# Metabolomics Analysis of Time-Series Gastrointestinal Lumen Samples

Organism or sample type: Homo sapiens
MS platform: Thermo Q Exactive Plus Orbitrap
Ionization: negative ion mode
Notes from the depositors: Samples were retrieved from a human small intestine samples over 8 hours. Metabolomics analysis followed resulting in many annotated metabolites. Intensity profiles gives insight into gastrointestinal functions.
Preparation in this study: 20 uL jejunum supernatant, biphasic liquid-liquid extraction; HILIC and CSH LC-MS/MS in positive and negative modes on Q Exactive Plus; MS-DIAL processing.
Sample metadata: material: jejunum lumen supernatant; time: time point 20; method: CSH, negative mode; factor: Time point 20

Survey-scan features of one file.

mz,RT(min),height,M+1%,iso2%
427.233,3.16,2.9e5,-,-
469.264,3.17,4.3e5,-,-
256.235,3.17,3.6e5,-,-
393.294,3.17,3.3e5,-,-
325.183,3.17,2.8e5,-,-
336.909,3.17,1.8e5,-,-
344.134,3.17,1.7e5,-,-
197.047,3.17,1.5e5,-,-
418.911,3.17,1.3e5,-,-
474.852,3.17,1.1e5,-,-
282.251,3.18,3.6e5,-,-
507.373,3.18,2.3e5,-,-
298.129,3.18,2.3e5,-,-
211.226,3.18,1.7e5,-,-
156.996,3.18,1.5e5,-,-
488.310,3.18,1.5e5,-,-
405.302,3.18,1.5e5,-,-
114.329,3.19,4.1e5,-,-
143.106,3.19,2.7e5,-,-
212.096,3.19,2.7e5,-,-
166.031,3.19,2.3e5,-,-
114.331,3.19,1.9e5,-,-
316.103,3.19,1.9e5,-,-
227.200,3.19,1.7e5,-,-
500.326,3.19,6.2e5,-,-
358.150,3.19,5.7e5,-,-
419.318,3.19,4.3e5,-,-
468.313,3.20,6.6e5,-,-
421.297,3.20,5.4e5,-,-
725.573,3.20,4.8e5,-,-
671.520,3.20,4.7e5,-,-
687.576,3.20,3.8e5,-,-
729.623,3.20,3.7e5,-,-
341.221,3.20,3.7e5,-,-
483.325,3.20,2.9e5,-,-
529.271,3.20,1.3e5,-,-
329.269,3.21,6.3e5,-,-
383.242,3.21,5.4e5,-,-
304.207,3.21,2.3e5,-,-
345.280,3.21,1.5e5,-,-
